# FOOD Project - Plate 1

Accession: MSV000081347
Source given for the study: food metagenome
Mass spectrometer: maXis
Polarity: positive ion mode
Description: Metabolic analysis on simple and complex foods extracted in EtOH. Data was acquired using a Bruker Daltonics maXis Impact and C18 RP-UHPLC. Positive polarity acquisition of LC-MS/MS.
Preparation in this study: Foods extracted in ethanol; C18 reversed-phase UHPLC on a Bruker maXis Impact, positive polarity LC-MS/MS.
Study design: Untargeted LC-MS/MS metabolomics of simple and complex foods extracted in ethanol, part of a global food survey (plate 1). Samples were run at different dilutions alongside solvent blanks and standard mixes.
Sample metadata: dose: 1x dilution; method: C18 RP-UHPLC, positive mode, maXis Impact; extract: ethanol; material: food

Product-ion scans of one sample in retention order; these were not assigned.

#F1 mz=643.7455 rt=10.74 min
strong (>30%): 643.7443
weak (<5%): 117.0869 313.1883 375.2179 380.2318 389.2316 402.2425 409.2504 431.2646 433.2627 438.2672 447.2758 460.2841 467.2917 467.7932 491.2999 496.3075 505.3146 549.3373 563.3514 607.3729 621.3927

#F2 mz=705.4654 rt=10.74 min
strong (>30%): 99.0770 115.0715 117.0869 133.0795 175.1257 333.1707 380.2327 389.2368 410.2408 438.2725 447.2753 467.2894 467.7959 468.2789 497.3009 505.3158 563.3461 621.3893 679.4218 685.9216 703.4512 703.9500

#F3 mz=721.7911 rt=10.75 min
strong (>30%): 721.7924
medium (5-30%): 117.0864 186.1166 380.2324 389.2336 409.2542 432.2523 438.2679 505.3136 563.3547 621.3983
weak (<5%): 133.0793 151.0788 175.1269 403.2343 435.2392 447.2758 461.2726 525.3286 679.4319 680.4390 719.1923

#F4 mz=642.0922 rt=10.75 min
strong (>30%): 117.0858 373.2205 380.2286 389.2383 402.2451 409.2490 433.2582 438.2743 447.2741 491.3024 505.3096 518.3220 549.3407 563.3506 607.3734 621.3941 638.6435 638.8923 639.1457 639.4272 639.9328 640.4303

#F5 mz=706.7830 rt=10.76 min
strong (>30%): 706.7834
medium (5-30%): 175.1248 438.2734 447.2767 621.3911 679.4372
weak (<5%): 117.0870 389.2340 391.2140 409.2519 410.2405 439.2624 467.2887 468.2814 496.3116 497.3078 505.3190 507.2972 563.3547 681.4182 703.4572 704.4471

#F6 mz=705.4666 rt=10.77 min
strong (>30%): 99.0761 117.0869 175.1269 380.2338 389.2345 391.2146 409.2544 438.2737 439.2599 447.2737 449.2555 467.2895 468.2791 505.3134 526.3259 563.3522 621.3928 623.3780 679.4308 681.4156 703.4478 703.9510

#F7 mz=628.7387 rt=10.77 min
strong (>30%): 628.7363
medium (5-30%): 447.2754 505.3157
weak (<5%): 117.0854 175.1273 186.1174 313.1850 331.1958 371.2343 380.2312 380.7354 389.2370 409.2513 409.7608 438.2691 467.2937 467.7907 496.3143 525.3382 561.3357 563.3555 621.3940

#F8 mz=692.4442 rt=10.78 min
strong (>30%): 692.4428
medium (5-30%): 447.2759
weak (<5%): 117.0870 133.0802 175.1254 380.2281 388.2307 389.2393 402.2413 405.2260 417.2477 438.2729 446.2716 463.2651 475.7948 505.3191 533.3221 563.3484 621.3972 675.1708 679.4332 690.4443

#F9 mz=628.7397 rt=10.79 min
strong (>30%): 628.7388
medium (5-30%): 389.2343 447.2765 505.3147 621.3965
weak (<5%): 115.0713 117.0867 175.1277 233.1660 313.1864 371.2281 380.2354 409.2535 438.2694 467.2925 467.7937 496.3144 525.3277 563.3559 564.3620 625.4172 625.9151

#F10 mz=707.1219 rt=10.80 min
strong (>30%): 707.1192
medium (5-30%): 447.2752
weak (<5%): 117.0855 175.1271 351.2105 380.2313 389.2401 409.2535 410.2458 438.2713 439.2592 467.2914 468.2830 468.7821 496.3055 497.3037 505.3122 563.3521 621.3979 679.4313 703.9460 704.1959

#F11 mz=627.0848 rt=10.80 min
strong (>30%): 175.1270 351.2115 389.2358 409.2519 447.2760 467.2888 505.3150 563.3522 621.3993 625.4153
medium (5-30%): 117.0866 157.1156 331.2018 380.2303 409.7536 438.2747 438.7722 448.2795 496.3085 525.3270 622.3929 624.0154

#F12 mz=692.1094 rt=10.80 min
strong (>30%): 692.1094
medium (5-30%): 447.2743 505.3161 679.4381
weak (<5%): 81.0285 117.0880 133.0821 175.1261 388.2292 389.2353 405.2287 409.2556 417.2520 438.2706 446.2715 463.2700 467.2935 475.2900 533.3297 563.3566 621.3950 637.3904

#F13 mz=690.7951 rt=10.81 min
strong (>30%): 117.0861 157.1163 175.1257 380.2342 388.2310 389.2371 405.2330 409.2540 417.2495 431.2675 438.2722 446.2644 447.2726 467.2901 475.7917 504.3072 505.3151 563.3571 621.3943 637.3934 679.4329 688.2214

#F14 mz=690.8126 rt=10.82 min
strong (>30%): 115.0744 117.0899 133.0843 157.1229 175.1310 313.1992 380.2385 389.2488 405.2422 409.2663 446.2834 447.2855 467.3055 504.3213 505.3277 521.3253 563.3754 621.4153 679.4528 688.0419 688.4455 688.6407

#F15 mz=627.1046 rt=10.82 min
strong (>30%): 117.0898 175.1314 186.1231 313.1949 331.2075 351.2276 380.2420 389.2472 409.2608 438.2864 447.2879 467.3024 467.8066 496.3284 505.3314 563.3745 621.4152 625.4362
medium (5-30%): 380.7476 409.7625 438.7846 525.3453

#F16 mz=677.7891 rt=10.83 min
strong (>30%): 675.1892 677.7890
medium (5-30%): 117.0908 621.4178 674.9365 675.4400 675.6897 675.9407
weak (<5%): 99.0801 175.1310 389.2481 419.2603 424.7716 447.2874 477.2990 482.3107 505.3321 563.3744 593.3818 651.4200 664.1895 675.5105

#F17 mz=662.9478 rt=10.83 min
strong (>30%): 87.0431 117.0890 133.0858 157.1251 166.0867 175.1316 177.1085 359.2166 402.7558 424.2692 447.2874 449.2736 563.3649 614.3806 621.3997 643.4364 643.7599 644.4381 659.4396 659.6938 659.9476 660.4636

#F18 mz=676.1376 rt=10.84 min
strong (>30%): 87.0427 89.0586 117.0911 175.1297 313.1975 361.2192 380.2431 389.2468 395.2448 409.2613 419.2558 438.2868 447.2887 505.3253 535.3448 563.3762 621.4098 651.4225 664.1904 673.4222 673.4933 674.5106

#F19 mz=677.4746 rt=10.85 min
strong (>30%): 677.4710
medium (5-30%): 674.9557 675.2039 675.4570 675.7090
weak (<5%): 117.0926 175.1355 380.2522 389.2547 395.2607 409.2677 419.2674 424.2779 438.2945 447.3003 467.3141 477.3085 505.3428 563.3888 621.4305 675.5229 675.9632

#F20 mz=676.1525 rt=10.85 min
strong (>30%): 87.0459 99.0818 117.0938 186.1265 351.2314 361.2261 380.2539 389.2586 409.2748 419.2675 424.2808 438.2954 447.2994 467.3211 496.3433 505.3391 511.3443 563.3819 621.4279 651.4316 673.5094 674.5174

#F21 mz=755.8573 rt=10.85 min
strong (>30%): 755.8574
medium (5-30%): 133.0884 175.1368
weak (<5%): 99.0824 115.0793 117.0920 151.0892 157.1252 177.1187 233.1796 309.2814 388.2569 389.2509 419.2623 431.2806 453.3004 475.3143 505.3413 621.4350 681.4547 695.4695 753.5029

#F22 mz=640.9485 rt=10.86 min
strong (>30%): 133.0874 175.1367 375.2374 381.2486 389.2384 431.2901 445.2809 446.2940 454.2883 483.3197 498.3171 505.3345 512.3298 519.3284 534.3450 563.3762 621.4213 637.4243 637.6942 637.9487 638.4321 638.7768

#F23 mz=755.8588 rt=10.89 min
strong (>30%): 755.8570
medium (5-30%): 117.0928
weak (<5%): 99.0826 133.0874 157.1234 173.0996 175.1338 233.1791 309.2823 371.2507 389.2556 447.3000 467.3204 483.3283 496.3348 525.3659 607.4145 621.4260 679.4695 737.5139 752.2508 752.5182

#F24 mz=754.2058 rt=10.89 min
strong (>30%): 117.0932 175.1358 309.2809 751.5074 751.7601 752.0078 752.2595
medium (5-30%): 99.0828 115.0769 133.0879 233.1767 351.2327 380.2544 409.2773 424.2768 438.2990 447.3000 505.3421 563.3892 737.5155 750.8452 752.5017

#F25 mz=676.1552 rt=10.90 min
strong (>30%): 115.0778 117.0926 175.1358 380.2511 389.2562 395.2627 409.2746 419.2680 424.2816 438.2937 447.3024 453.3022 467.3164 477.3206 482.3263 505.3403 511.3447 563.3840 593.3930 621.4294 651.4407 673.5089

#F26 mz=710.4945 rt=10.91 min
strong (>30%): 117.0927 692.1439 706.8256 707.1557 707.4876 707.8228 710.5014
medium (5-30%): 99.0829 133.0867 166.0922 175.1363 309.2867 447.2935 505.3360 554.3802 621.4187 692.4780 695.4587 707.2506 707.9802 708.2462 708.4766

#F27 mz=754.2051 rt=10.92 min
strong (>30%): 117.0939 175.1363 389.2620 409.2738 467.3226 679.4708 737.5181 751.5101 751.7594 752.0096 752.2524 752.5295
medium (5-30%): 133.0883 157.1257 186.1275 233.1797 309.2841 380.2539 438.2965 447.3006 563.3828 621.4265

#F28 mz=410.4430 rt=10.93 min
strong (>30%): 158.1569 410.4443
medium (5-30%): 159.1617

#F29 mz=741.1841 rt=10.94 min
strong (>30%): 741.1816
weak (<5%): 115.0778 117.0919 133.0882 157.1266 175.1355 409.2741 410.2671 432.2789 438.2986 447.3009 461.2968 489.3221 490.3187 505.3424 519.3467 563.3905 621.4283 679.4636 722.9887 737.5077 738.5111

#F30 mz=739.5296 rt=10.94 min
strong (>30%): 99.0835 117.0928 133.0892 157.1233 175.1362 313.2053 380.2507 389.2593 409.2750 433.2882 438.7984 461.3038 490.3195 497.3331 563.3889 621.4278 679.4774 722.9955 723.4995 736.0144 736.5151 737.5077

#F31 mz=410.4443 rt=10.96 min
strong (>30%): 158.1570 410.4433
weak (<5%): 90.9797 159.1613 172.1742

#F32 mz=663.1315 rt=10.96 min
strong (>30%): 663.1334
medium (5-30%): 117.0935 447.2998
weak (<5%): 186.1280 375.2419 380.2533 389.2575 402.2696 409.2761 431.2823 433.2870 438.2956 438.8010 460.3093 489.3329 491.3307 496.3362 505.3398 549.3710 607.4135 621.4323 661.4526

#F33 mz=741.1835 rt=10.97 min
strong (>30%): 741.1851
medium (5-30%): 175.1370 679.4766
weak (<5%): 117.0936 133.0888 351.2325 377.2202 380.2541 389.2590 403.2572 409.2772 438.2957 447.3004 461.2993 467.3182 490.3252 505.3443 519.3423 563.3853 621.4245 737.5205 738.5153

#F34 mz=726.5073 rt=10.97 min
strong (>30%): 726.5067
medium (5-30%): 722.9886 723.2397 723.5000 724.0106
weak (<5%): 87.0457 117.0914 157.1250 175.1355 380.2526 409.2804 410.2650 438.2962 447.3013 467.3146 468.3093 505.3458 621.4280 679.4702 711.7322 722.7369 724.5207

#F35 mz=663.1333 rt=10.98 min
strong (>30%): 663.1334
weak (<5%): 117.0942 175.1359 313.2052 373.2466 380.2560 389.2556 402.2659 431.2898 433.2871 438.3005 447.3054 460.3100 467.3228 489.3321 491.3310 505.3461 518.3552 549.3769 563.3904 621.4272 661.4380

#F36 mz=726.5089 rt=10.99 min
strong (>30%): 726.5084
medium (5-30%): 723.5129 724.0121
weak (<5%): 99.0826 117.0932 133.0880 157.1269 177.1168 380.2532 409.2758 438.2923 447.3005 468.3100 496.3426 505.3482 525.3620 526.3516 621.4290 679.4768 689.7188 722.9921 724.5119

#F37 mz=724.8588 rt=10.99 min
strong (>30%): 117.0932 175.1370 233.1788 380.2562 410.2723 447.3016 526.3538 563.3869 679.4731 722.4898 722.7408 722.9900 723.2439
medium (5-30%): 99.0824 409.2807 467.3231 497.3305 505.3438 507.3213 525.3657 621.4344 681.4610

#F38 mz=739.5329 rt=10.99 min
strong (>30%): 117.0933 151.0905 175.1370 186.1283 233.1775 389.2557 409.2777 432.2797 438.2986 447.2998 461.3017 467.3198 496.3401 519.3457 548.3575 563.3850 577.3909 621.4366 679.4835 723.5004 725.4818 737.5160

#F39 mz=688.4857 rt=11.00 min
strong (>30%): 662.7946 663.1312 663.4617 685.4734 688.4868
medium (5-30%): 99.0835 115.0787 117.0928 133.0885 144.0799 166.0946 175.1370 177.1173 309.2859 403.2500 519.3422 563.3831 650.4334 685.2302 685.7278 685.9753 686.8060

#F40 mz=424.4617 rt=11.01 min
strong (>30%): 424.4613
medium (5-30%): 200.2061
weak (<5%): 102.0873 135.0065 172.1739 201.2091 228.2378 229.2377 256.2712 284.2966 365.1158 422.4446

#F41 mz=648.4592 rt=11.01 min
strong (>30%): 648.4573
medium (5-30%): 117.0930 447.3027 505.3451 563.3925
weak (<5%): 175.1366 313.2073 331.2197 342.2274 351.2317 380.2534 389.2583 409.2775 429.2939 438.2964 438.7989 467.3237 496.3374 525.3569 564.3984 621.4298 622.4327

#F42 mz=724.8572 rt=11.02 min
strong (>30%): 117.0947 133.0901 175.1376 409.2757 409.7802 410.2682 438.2954 439.2915 447.3032 467.3203 468.3113 496.3374 497.3328 505.3469 555.3759 563.3847 621.4310 679.4750 681.4562 722.4925 722.7405 722.9901

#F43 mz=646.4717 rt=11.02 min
strong (>30%): 117.0940 186.1273 380.2549 380.7542 389.2601 409.2748 409.7764 438.2985 447.3034 467.3231 467.8222 496.3489 505.3451 525.3625 563.3863 621.4279
medium (5-30%): 157.1078 313.2044 331.2178 371.2460 644.4585 644.9679

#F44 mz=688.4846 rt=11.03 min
strong (>30%): 117.0940 133.0874 309.2834 563.3794 662.7965 663.1368 663.4716 685.2299 685.4645 686.8052 688.4927
medium (5-30%): 177.1174 361.2263 380.2416 446.2967 461.2961 525.3657 621.4241 648.4534 684.9789 685.7206 685.9708

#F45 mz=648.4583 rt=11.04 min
strong (>30%): 648.4572
medium (5-30%): 117.0926 389.2595 447.3014 467.3213 621.4311
weak (<5%): 175.1373 186.1290 313.2037 331.2181 342.2281 380.2550 409.2791 438.2999 438.8014 467.8224 496.3413 505.3446 525.3593 563.3856 622.4348 645.6956

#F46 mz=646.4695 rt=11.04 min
strong (>30%): 117.0920 313.2068 351.2344 380.2557 389.2595 409.2793 438.2965 438.7992 447.3029 467.3165 467.8225 496.3390 505.3429 525.3618 563.3885 621.4309 644.4627 644.9648
medium (5-30%): 157.1077 409.7764 448.3079 622.4360

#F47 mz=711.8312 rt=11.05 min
strong (>30%): 711.8328
weak (<5%): 117.0931 157.1251 175.1378 342.2219 388.2509 389.2588 409.2715 417.2718 431.2916 438.2943 446.2950 447.3019 504.3360 505.3462 563.3852 621.4324 679.4781 708.4797 708.6749 708.8828 709.4922

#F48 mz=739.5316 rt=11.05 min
strong (>30%): 461.2986 563.3878 679.4717 736.9932 737.2520 737.5040 737.7510
medium (5-30%): 117.0932 133.0900 146.0956 175.1363 186.1279 307.2734 380.2538 389.2616 403.2560 409.2701 438.2969 447.3024 496.3434 505.3462 621.4304

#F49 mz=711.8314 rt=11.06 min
strong (>30%): 711.8336
weak (<5%): 99.0828 117.0932 133.0876 175.1362 313.2051 380.2571 388.2559 389.2581 409.2724 417.2740 438.2988 446.2945 447.2990 467.3196 504.3373 505.3450 563.3912 621.4354 679.4721 708.6733 708.8798

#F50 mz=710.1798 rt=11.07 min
strong (>30%): 117.0930 175.1356 380.2554 389.2564 405.2534 409.2787 409.7800 438.2990 446.2936 447.3035 463.2979 467.3176 496.3376 505.3414 563.3884 579.3845 621.4282 637.4257 679.4750 695.4745 708.4794 708.6760

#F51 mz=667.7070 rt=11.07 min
strong (>30%): 667.7057
medium (5-30%): 117.0947 133.0881 439.2902 639.4144 648.1201 648.4549 648.7930 663.7945 664.1359 664.4631
weak (<5%): 177.1156 454.2917 497.3357 533.3607 534.3605 555.3663 571.3819 578.3806 621.4227 649.1249 664.1985

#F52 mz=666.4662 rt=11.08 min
strong (>30%): 662.7990 663.1340 663.4669 663.8013
medium (5-30%): 648.1235 648.4543 664.1349 664.4709 666.4708
weak (<5%): 133.0896 648.7867

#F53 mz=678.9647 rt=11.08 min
strong (>30%): 678.9644
medium (5-30%): 133.0876 144.0818 157.1263 166.0923 177.1179 375.2387 409.2742 433.2754 447.2957 482.3139 505.3430 549.3575 563.3828 585.3835 591.4083 599.4061 625.3957 644.4151 675.4917 676.4596 676.8067

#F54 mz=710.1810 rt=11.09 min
strong (>30%): 117.0933 157.1273 389.2592 405.2560 409.2780 409.7751 446.2928 447.3018 463.2982 467.3199 496.3426 505.3450 533.3625 563.3858 621.4265 637.4341 679.4795 680.4823 707.4928 707.7408 707.9821 708.4687

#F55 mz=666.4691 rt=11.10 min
strong (>30%): 662.8017 663.1326 663.4679 663.8039
medium (5-30%): 133.0891 648.1264 648.4559 648.7877 664.1372 664.4662
weak (<5%): 144.0795 175.1387 309.2886 649.1251 663.2182 663.9576

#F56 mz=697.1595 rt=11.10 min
strong (>30%): 697.1578
weak (<5%): 117.0933 157.1224 186.1289 389.2579 395.2585 409.2755 419.2704 438.3002 447.3018 453.2997 467.3193 482.3228 496.3418 511.3463 525.3641 563.3849 621.4270 678.4581 678.7124 678.9661 679.4810

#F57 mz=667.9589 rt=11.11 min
strong (>30%): 648.1228 667.9587
medium (5-30%): 89.0615 133.0876 166.0944 447.3013 454.2931 505.3240 563.3807 636.4210 648.4619 648.7914 649.1223 651.4495 664.4750
weak (<5%): 117.0930 395.2628 461.2974 468.3199 475.3112 613.4097 649.4506

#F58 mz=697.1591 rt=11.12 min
strong (>30%): 697.1589
weak (<5%): 117.0935 186.1275 307.2702 366.2389 380.2555 389.2616 395.2591 409.2780 424.2856 438.2980 447.3038 467.3236 482.3316 496.3409 505.3503 525.3650 540.3687 563.3899 621.4303 651.4423 679.4749

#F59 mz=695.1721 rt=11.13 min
strong (>30%): 99.0833 117.0945 380.2558 389.2598 409.2745 419.2697 424.2823 438.2996 447.2979 453.3068 467.3183 477.3171 482.3243 496.3427 505.3463 525.3613 554.3848 563.3948 621.4338 651.4406 678.4612 679.4766

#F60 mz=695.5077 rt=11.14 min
strong (>30%): 115.0784 117.0940 157.1252 205.1493 215.1499 389.2588 409.2761 424.2829 438.3026 447.3010 453.3072 477.3137 482.3302 505.3448 511.3470 535.3489 563.3901 593.3998 621.4314 651.4439 678.7155 679.4756
